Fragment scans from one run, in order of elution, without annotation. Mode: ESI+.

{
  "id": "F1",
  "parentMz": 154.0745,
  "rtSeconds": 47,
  "productMz": [87.030, 96.033, 105.039, 114.043, 115.007, 125.055, 133.017, 134.060, 151.027, 154.075],
  "abundance": [3, 4, 10, 5, 2, 5, 3, 8, 2, 100]
}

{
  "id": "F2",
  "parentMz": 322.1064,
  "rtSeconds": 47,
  "productMz": [130.978, 148.992, 163.975, 187.005, 190.079, 205.013, 207.032, 224.035, 278.077, 322.108],
  "abundance": [8, 6, 4, 4, 4, 10, 34, 13, 5, 100]
}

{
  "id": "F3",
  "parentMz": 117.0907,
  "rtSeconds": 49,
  "productMz": [77.085, 117.090],
  "abundance": [11, 100]
}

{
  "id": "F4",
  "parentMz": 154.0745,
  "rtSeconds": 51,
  "productMz": [87.030, 96.034, 105.039, 114.046, 118.092, 133.017, 134.059, 136.104, 151.030, 154.075],
  "abundance": [4, 3, 15, 9, 8, 5, 7, 4, 6, 100]
}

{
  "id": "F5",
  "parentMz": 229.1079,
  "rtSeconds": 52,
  "productMz": [130.978, 134.044, 161.061, 162.059, 163.060, 166.998, 189.019, 205.022, 207.032, 208.035],
  "abundance": [8, 8, 9, 100, 7, 7, 16, 12, 31, 8]
}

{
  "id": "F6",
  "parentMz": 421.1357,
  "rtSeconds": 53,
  "productMz": [157.085, 158.090, 173.048, 193.054, 211.064, 241.037, 259.040, 287.042, 287.209, 305.049],
  "abundance": [29, 14, 15, 36, 11, 56, 24, 60, 12, 100]
}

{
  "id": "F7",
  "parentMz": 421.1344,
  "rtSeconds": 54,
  "productMz": [157.084, 158.088, 193.053, 211.066, 241.037, 259.044, 287.045, 305.052, 306.054, 421.139],
  "abundance": [43, 17, 40, 41, 87, 62, 67, 100, 15, 31]
}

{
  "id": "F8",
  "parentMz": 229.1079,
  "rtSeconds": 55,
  "productMz": [124.033, 130.978, 133.040, 148.987, 161.061, 162.062, 187.005, 187.023, 189.020, 207.032],
  "abundance": [13, 8, 29, 15, 6, 100, 10, 6, 15, 13]
}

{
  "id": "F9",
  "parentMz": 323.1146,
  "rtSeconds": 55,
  "productMz": [130.977, 131.952, 148.988, 160.959, 167.000, 187.004, 205.016, 207.031, 208.039, 323.116],
  "abundance": [12, 8, 21, 8, 7, 8, 13, 55, 10, 100]
}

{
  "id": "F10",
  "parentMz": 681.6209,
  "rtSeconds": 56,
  "productMz": [154.075, 191.058, 307.144, 547.530, 548.030, 548.095, 556.539, 557.032, 614.576, 615.071],
  "abundance": [100, 10, 42, 69, 21, 7, 15, 8, 7, 11]
}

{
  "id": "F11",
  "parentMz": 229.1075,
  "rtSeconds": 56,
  "productMz": [124.036, 130.979, 133.040, 148.990, 155.142, 162.061, 163.063, 187.003, 189.024, 207.033],
  "abundance": [15, 12, 9, 30, 4, 100, 9, 4, 12, 47]
}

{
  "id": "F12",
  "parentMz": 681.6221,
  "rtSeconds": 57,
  "productMz": [154.076, 191.060, 307.142, 547.531, 548.036, 548.540, 556.534, 557.041, 614.573, 615.080],
  "abundance": [100, 8, 21, 61, 22, 11, 17, 8, 16, 8]
}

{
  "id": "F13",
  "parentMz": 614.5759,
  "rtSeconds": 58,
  "productMz": [154.078, 247.926, 344.981, 367.953, 391.100, 481.133, 499.096, 547.043, 547.520, 567.150],
  "abundance": [100, 23, 45, 25, 42, 25, 36, 23, 66, 22]
}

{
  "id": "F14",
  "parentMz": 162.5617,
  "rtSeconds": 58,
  "productMz": [130.976, 133.039, 143.046, 147.010, 148.987],
  "abundance": [20, 100, 38, 23, 48]
}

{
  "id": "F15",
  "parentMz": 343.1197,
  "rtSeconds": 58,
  "productMz": [131.006, 154.073, 191.058, 207.055, 209.021, 209.070, 217.098, 227.036, 245.044, 307.143],
  "abundance": [17, 19, 35, 24, 22, 67, 17, 83, 40, 100]
}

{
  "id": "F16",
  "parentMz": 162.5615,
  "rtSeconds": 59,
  "productMz": [112.970, 130.978, 148.992, 160.953],
  "abundance": [75, 30, 100, 48]
}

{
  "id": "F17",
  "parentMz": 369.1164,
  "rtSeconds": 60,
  "productMz": [148.995, 187.006, 189.022, 205.032, 207.034, 235.030, 315.937, 321.116, 322.120, 323.117],
  "abundance": [11, 14, 26, 28, 17, 30, 11, 13, 11, 100]
}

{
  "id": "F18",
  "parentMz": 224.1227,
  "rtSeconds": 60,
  "productMz": [90.051, 103.041, 126.055, 150.025, 156.072, 157.084, 158.069, 165.076, 177.072, 213.060],
  "abundance": [15, 6, 10, 7, 100, 25, 7, 8, 7, 8]
}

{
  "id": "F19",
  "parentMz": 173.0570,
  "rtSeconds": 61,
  "productMz": [96.031, 113.998, 114.043, 125.054, 145.065, 154.075, 157.062, 167.017, 171.036, 173.056],
  "abundance": [16, 9, 11, 22, 14, 100, 8, 8, 15, 60]
}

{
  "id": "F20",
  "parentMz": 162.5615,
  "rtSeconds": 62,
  "productMz": [106.023, 133.036, 148.991, 150.001],
  "abundance": [100, 59, 67, 62]
}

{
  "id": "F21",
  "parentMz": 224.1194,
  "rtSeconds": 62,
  "productMz": [127.048, 137.094, 154.071, 155.072, 155.944, 156.072, 158.088, 195.053, 195.125, 211.044],
  "abundance": [9, 9, 10, 14, 10, 100, 12, 9, 12, 10]
}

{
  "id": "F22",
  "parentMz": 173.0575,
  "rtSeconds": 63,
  "productMz": [87.027, 105.036, 114.042, 115.006, 125.053, 127.980, 134.057, 154.075, 173.057],
  "abundance": [6, 13, 4, 5, 7, 4, 11, 100, 9]
}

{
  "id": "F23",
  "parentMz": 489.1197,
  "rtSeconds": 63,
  "productMz": [157.081, 189.087, 241.034, 286.870, 309.027, 355.025, 357.845, 371.064, 372.129, 374.054],
  "abundance": [49, 22, 38, 25, 74, 33, 24, 36, 23, 100]
}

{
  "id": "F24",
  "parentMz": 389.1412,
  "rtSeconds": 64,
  "productMz": [137.039, 154.076, 157.092, 177.069, 235.110, 236.116, 255.048, 273.070, 293.152, 294.159],
  "abundance": [18, 8, 8, 20, 15, 14, 15, 9, 100, 14]
}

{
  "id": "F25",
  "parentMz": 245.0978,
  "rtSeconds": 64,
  "productMz": [157.065, 163.154, 177.046, 245.099],
  "abundance": [7, 7, 12, 100]
}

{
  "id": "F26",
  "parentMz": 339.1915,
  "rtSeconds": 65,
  "productMz": [99.029, 127.098, 175.078, 188.069, 189.072, 203.070, 204.080, 205.095, 206.098, 292.179],
  "abundance": [7, 9, 18, 100, 18, 11, 9, 56, 9, 10]
}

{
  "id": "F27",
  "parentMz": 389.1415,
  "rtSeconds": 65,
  "productMz": [177.069, 195.082, 215.034, 235.116, 237.075, 255.047, 273.058, 293.154, 294.159, 348.201],
  "abundance": [9, 19, 5, 13, 6, 15, 5, 100, 11, 6]
}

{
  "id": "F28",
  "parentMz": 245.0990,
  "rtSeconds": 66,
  "productMz": [101.996, 107.074, 129.006, 195.044, 245.099],
  "abundance": [11, 10, 12, 4, 100]
}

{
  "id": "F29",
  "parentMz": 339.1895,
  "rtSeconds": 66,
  "productMz": [188.066, 189.072, 204.078, 205.096, 208.084, 233.176, 292.170, 293.157, 293.193, 337.108],
  "abundance": [74, 22, 17, 100, 11, 14, 25, 24, 18, 15]
}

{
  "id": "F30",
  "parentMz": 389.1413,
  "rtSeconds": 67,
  "productMz": [137.037, 177.072, 215.017, 217.104, 255.049, 256.047, 273.068, 293.122, 293.155, 294.159],
  "abundance": [11, 8, 12, 8, 22, 7, 5, 11, 100, 17]
}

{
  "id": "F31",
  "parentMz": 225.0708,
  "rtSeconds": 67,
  "productMz": [90.069, 118.046, 121.029, 157.080, 158.069, 165.032, 198.082, 207.030, 209.100, 225.074],
  "abundance": [11, 26, 30, 41, 100, 20, 20, 20, 32, 22]
}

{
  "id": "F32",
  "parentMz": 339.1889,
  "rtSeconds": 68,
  "productMz": [146.063, 154.071, 170.055, 188.070, 203.077, 205.096, 206.097, 291.157, 292.168, 307.142],
  "abundance": [16, 14, 10, 100, 36, 98, 14, 26, 13, 13]
}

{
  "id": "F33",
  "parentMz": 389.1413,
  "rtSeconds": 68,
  "productMz": [137.038, 195.082, 215.018, 235.112, 236.122, 252.937, 255.045, 258.109, 273.058, 293.155],
  "abundance": [12, 19, 21, 29, 8, 9, 11, 8, 9, 100]
}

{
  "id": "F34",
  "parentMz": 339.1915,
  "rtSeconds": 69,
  "productMz": [157.952, 188.071, 203.078, 204.080, 205.096, 206.094, 291.160, 291.184, 292.168, 337.114],
  "abundance": [15, 99, 40, 22, 100, 18, 20, 14, 24, 13]
}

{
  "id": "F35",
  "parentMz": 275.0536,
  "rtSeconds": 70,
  "productMz": [141.071, 156.139, 179.064, 215.012, 216.012, 217.020, 257.046, 257.105, 259.138, 273.164],
  "abundance": [47, 51, 41, 45, 41, 73, 67, 44, 44, 100]
}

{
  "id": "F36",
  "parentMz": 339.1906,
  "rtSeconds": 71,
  "productMz": [146.061, 155.065, 157.085, 175.080, 176.092, 188.072, 203.075, 205.097, 291.162, 292.167],
  "abundance": [24, 13, 11, 13, 18, 82, 17, 100, 25, 25]
}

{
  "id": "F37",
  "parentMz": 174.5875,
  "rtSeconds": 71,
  "productMz": [87.031, 96.035, 105.039, 117.092, 131.003, 134.060, 144.028, 154.074, 157.083, 171.030],
  "abundance": [5, 6, 9, 6, 5, 8, 5, 100, 7, 6]
}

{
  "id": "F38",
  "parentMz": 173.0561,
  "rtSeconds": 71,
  "productMz": [99.083, 105.039, 114.043, 125.053, 134.063, 143.064, 154.075, 171.038],
  "abundance": [3, 9, 5, 10, 3, 4, 100, 3]
}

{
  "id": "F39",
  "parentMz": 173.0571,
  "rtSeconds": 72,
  "productMz": [87.025, 96.035, 105.033, 125.053, 130.060, 134.065, 151.025, 154.075, 154.136, 173.057],
  "abundance": [5, 15, 4, 6, 4, 6, 8, 100, 5, 9]
}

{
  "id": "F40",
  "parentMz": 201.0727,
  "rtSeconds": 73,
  "productMz": [190.040, 201.072],
  "abundance": [3, 100]
}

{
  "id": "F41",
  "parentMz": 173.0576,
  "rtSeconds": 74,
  "productMz": [96.034, 105.039, 154.074],
  "abundance": [8, 11, 100]
}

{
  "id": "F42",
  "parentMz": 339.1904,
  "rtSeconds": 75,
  "productMz": [188.070, 205.065, 205.098, 209.015, 238.941, 291.157, 292.174, 293.160, 322.245, 335.152],
  "abundance": [74, 8, 100, 9, 11, 16, 8, 12, 13, 8]
}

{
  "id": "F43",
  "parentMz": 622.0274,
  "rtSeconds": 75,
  "productMz": [248.930, 266.150, 309.007, 323.114, 324.119, 454.946, 467.972, 484.973, 535.397, 622.026],
  "abundance": [15, 15, 16, 68, 16, 17, 17, 27, 17, 100]
}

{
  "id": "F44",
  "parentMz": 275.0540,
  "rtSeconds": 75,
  "productMz": [160.081, 197.078, 199.096, 200.999, 208.105, 235.016, 255.041, 257.045, 273.166, 275.053],
  "abundance": [47, 73, 55, 38, 39, 50, 50, 100, 47, 50]
}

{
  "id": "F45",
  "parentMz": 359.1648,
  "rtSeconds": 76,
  "productMz": [157.083, 195.061, 207.034, 223.049, 224.995, 225.071, 241.057, 242.063, 271.101, 324.122],
  "abundance": [100, 5, 4, 21, 9, 4, 11, 4, 4, 4]
}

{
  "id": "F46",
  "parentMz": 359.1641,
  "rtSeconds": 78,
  "productMz": [157.083, 158.071, 181.035, 213.073, 223.046, 224.995, 225.071, 241.061, 242.069, 311.137],
  "abundance": [100, 5, 4, 4, 29, 8, 17, 14, 4, 6]
}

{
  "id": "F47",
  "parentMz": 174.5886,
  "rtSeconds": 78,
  "productMz": [87.027, 96.034, 105.038, 114.045, 125.056, 134.058, 135.099, 151.031, 154.075, 163.080],
  "abundance": [5, 9, 11, 4, 13, 11, 4, 10, 100, 5]
}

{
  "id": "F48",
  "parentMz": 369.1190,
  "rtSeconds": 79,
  "productMz": [129.054, 147.063, 197.010, 207.031, 235.029, 236.132, 254.058, 262.052, 323.119, 325.113],
  "abundance": [27, 23, 23, 89, 27, 23, 21, 35, 100, 24]
}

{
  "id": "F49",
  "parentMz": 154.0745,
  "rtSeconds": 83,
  "productMz": [87.029, 96.032, 105.039, 114.043, 115.008, 125.054, 133.018, 134.059, 151.029, 154.075],
  "abundance": [1, 2, 11, 8, 3, 4, 2, 6, 3, 100]
}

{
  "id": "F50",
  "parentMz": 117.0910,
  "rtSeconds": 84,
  "productMz": [78.025, 114.036, 115.004, 117.090],
  "abundance": [24, 28, 21, 100]
}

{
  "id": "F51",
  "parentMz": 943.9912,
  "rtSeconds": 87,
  "productMz": [218.964, 455.182, 561.904, 627.822, 679.458, 768.011, 783.276, 813.225, 863.754, 943.999],
  "abundance": [3, 16, 3, 7, 12, 3, 14, 11, 12, 100]
}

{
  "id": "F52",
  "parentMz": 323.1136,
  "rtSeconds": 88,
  "productMz": [148.990, 163.017, 189.026, 205.018, 207.031, 251.082, 277.096, 295.109, 321.124, 323.115],
  "abundance": [30, 13, 15, 18, 65, 11, 25, 10, 15, 100]
}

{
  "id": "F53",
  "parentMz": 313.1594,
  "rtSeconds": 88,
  "productMz": [99.076, 137.041, 177.070, 179.067, 180.068, 197.070, 255.063, 284.179, 293.154, 294.165],
  "abundance": [6, 15, 12, 16, 6, 7, 11, 6, 100, 18]
}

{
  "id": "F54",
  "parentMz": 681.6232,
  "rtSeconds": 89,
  "productMz": [154.074, 191.055, 209.068, 221.123, 307.143, 547.528, 548.038, 556.538, 557.050, 614.578],
  "abundance": [100, 14, 9, 6, 49, 84, 16, 15, 7, 10]
}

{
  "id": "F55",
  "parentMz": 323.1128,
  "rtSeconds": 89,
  "productMz": [115.071, 149.990, 196.966, 205.016, 207.030, 224.034, 233.066, 292.101, 321.124, 323.112],
  "abundance": [13, 13, 12, 20, 42, 16, 15, 12, 34, 100]
}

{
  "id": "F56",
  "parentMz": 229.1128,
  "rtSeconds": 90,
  "productMz": [118.086, 119.089, 133.042, 161.066, 162.062, 183.115, 189.018, 207.029, 211.090, 229.113],
  "abundance": [18, 12, 33, 11, 100, 14, 11, 36, 11, 23]
}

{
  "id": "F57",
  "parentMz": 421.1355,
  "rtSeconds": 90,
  "productMz": [157.081, 171.031, 191.057, 193.055, 211.066, 241.037, 259.046, 287.041, 305.051, 421.138],
  "abundance": [19, 12, 20, 9, 45, 27, 17, 50, 100, 14]
}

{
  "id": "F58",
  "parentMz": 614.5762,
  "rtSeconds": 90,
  "productMz": [114.045, 154.074, 155.070, 249.098, 307.143, 391.085, 481.020, 547.533, 551.948, 556.551],
  "abundance": [18, 92, 29, 18, 31, 18, 16, 100, 26, 19]
}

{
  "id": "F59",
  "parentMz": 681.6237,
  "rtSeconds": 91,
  "productMz": [154.075, 155.072, 173.046, 307.138, 308.150, 547.527, 548.030, 556.541, 557.028, 614.579],
  "abundance": [100, 6, 8, 13, 4, 82, 24, 19, 8, 16]
}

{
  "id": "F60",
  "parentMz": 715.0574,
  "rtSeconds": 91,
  "productMz": [366.797, 392.831, 428.848, 429.847, 430.796, 446.861, 464.884, 466.951, 580.964, 581.949],
  "abundance": [20, 43, 26, 20, 24, 35, 36, 22, 100, 27]
}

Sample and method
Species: Homo sapiens
Instrument: maXis
Preparation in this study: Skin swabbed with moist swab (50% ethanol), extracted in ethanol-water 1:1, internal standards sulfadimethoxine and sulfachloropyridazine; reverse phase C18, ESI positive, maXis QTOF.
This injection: method: C18 reverse phase, ESI positive, maXis; clinical group: healthy; material: facial skin swab; extract: ethanol-water 1:1
Data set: Shiseido skin samples
Repository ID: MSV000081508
